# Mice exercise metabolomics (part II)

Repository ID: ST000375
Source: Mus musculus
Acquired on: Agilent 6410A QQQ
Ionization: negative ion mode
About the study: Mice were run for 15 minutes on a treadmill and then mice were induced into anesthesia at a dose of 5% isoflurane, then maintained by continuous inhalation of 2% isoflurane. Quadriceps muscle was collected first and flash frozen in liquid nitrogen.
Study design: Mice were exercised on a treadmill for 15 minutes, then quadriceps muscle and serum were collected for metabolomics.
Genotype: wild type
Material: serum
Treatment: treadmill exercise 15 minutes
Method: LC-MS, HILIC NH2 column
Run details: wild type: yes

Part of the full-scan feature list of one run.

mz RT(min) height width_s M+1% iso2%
116.965 19.63 8.5e2 34 - -
162.841 19.65 1.5e3 29 - -
250.983 19.65 1.2e3 51 - -
132.940 19.67 1.7e3 32 - -
199.807 19.67 1.1e3 19 - -
171.140 19.67 9.1e2 28 - -
255.236 19.68 3.7e3 151 - -
219.848 19.68 1.2e3 28 - -
489.281 19.68 1.1e3 38 - -
325.024 19.70 2.2e3 34 - -
299.821 19.72 1.0e3 16 - -
192.905 19.72 8.7e2 41 - -
330.923 19.73 1.3e3 9 35 -
255.824 19.75 1.3e3 17 - -
503.281 19.75 1.0e3 25 - -
143.111 19.75 8.2e2 30 - -
196.909 19.80 1.3e3 26 - -
268.906 19.80 1.2e3 22 - -
171.144 19.80 8.9e2 8 - -
255.830 19.82 1.3e3 17 - -
176.052 19.82 1.0e3 13 - -
248.975 19.83 2.4e3 73 - -
314.908 19.83 9.2e2 10 - -
345.095 19.85 1.0e3 8 - -
176.048 19.87 1.2e3 18 - -
173.961 19.88 1.7e3 17 - -
214.917 19.88 1.4e3 12 - -
330.922 19.88 1.3e3 50 - -
380.020 19.88 1.2e3 7 - -
489.282 19.88 1.0e3 30 - -
285.103 19.90 1.2e3 13 - -
246.891 19.90 9.3e2 21 - -
297.825 19.92 1.1e3 25 - -
134.895 19.93 1.1e3 8 - -
248.048 19.93 9.2e2 35 - -
287.914 19.95 2.2e3 24 - -
274.054 19.95 1.1e3 32 - -
345.010 19.97 2.5e3 8 - -
327.018 19.97 9.0e2 19 - -
261.063 19.98 1.1e3 27 - -
345.090 20.00 1.1e3 30 - -
294.996 20.03 9.4e2 13 - -
194.907 20.05 1.2e3 9 - -
426.022 20.05 9.1e2 13 - -
325.020 20.07 1.8e3 14 - -
198.955 20.07 8.3e2 6 - -
462.072 20.08 1.3e3 8 - -
299.826 20.08 1.1e3 26 - -
289.913 20.10 1.1e3 50 - -
176.050 20.10 1.1e3 14 - -
952.918 20.10 1.0e3 10 63 -
116.966 20.10 9.1e2 25 - -
194.912 20.12 1.3e3 59 - -
197.042 20.12 9.8e2 26 - -
257.822 20.13 1.6e3 49 - -
396.867 20.13 1.3e3 45 - -
268.903 20.13 1.1e3 54 - -
503.281 20.13 9.6e2 10 - -
134.897 20.13 9.0e2 24 - -
310.904 20.15 2.0e3 48 - -
339.035 20.15 1.2e3 27 - -
952.418 20.15 1.0e3 9 - -
292.894 20.17 2.5e3 55 - -
132.940 20.17 1.5e3 58 - -
294.999 20.18 8.0e2 19 - -
255.238 20.20 3.3e3 11 - -
487.284 20.22 2.0e3 80 - -
171.142 20.22 9.4e2 12 - -
285.102 20.22 9.3e2 15 - -
292.897 20.23 2.6e3 9 - -
325.025 20.23 1.6e3 11 - -
908.171 20.23 1.1e3 12 - -
442.021 20.23 9.8e2 7 - -
157.129 20.25 1.5e3 17 - -
192.909 20.25 8.2e2 7 - -
907.925 20.27 1.1e3 14 90 -
259.922 20.27 8.3e2 17 - -
174.956 20.28 2.1e3 43 - -
366.891 20.28 1.3e3 18 - -
219.847 20.28 1.2e3 45 - -
194.907 20.30 1.4e3 5 - -
433.297 20.30 1.1e3 113 - -
193.057 20.30 8.0e2 16 - -
749.252 20.32 1.4e3 8 29 -
257.820 20.32 1.2e3 7 - -
327.017 20.32 9.3e2 16 - -
191.023 20.33 3.0e3 85 - -
274.882 20.33 8.6e2 18 - -
503.276 20.35 9.8e2 19 - -
160.846 20.37 1.2e3 6 - -
261.058 20.37 1.1e3 31 - -
283.267 20.38 1.7e3 80 - -
337.902 20.38 9.8e2 26 - -
310.906 20.40 2.2e3 19 - -
338.900 20.40 8.2e2 14 - -
209.937 20.42 2.3e3 87 - -
138.943 20.42 8.0e2 32 - -
249.039 20.43 2.0e3 53 - -
195.811 20.43 1.6e3 10 - -
364.892 20.45 2.7e3 78 - -
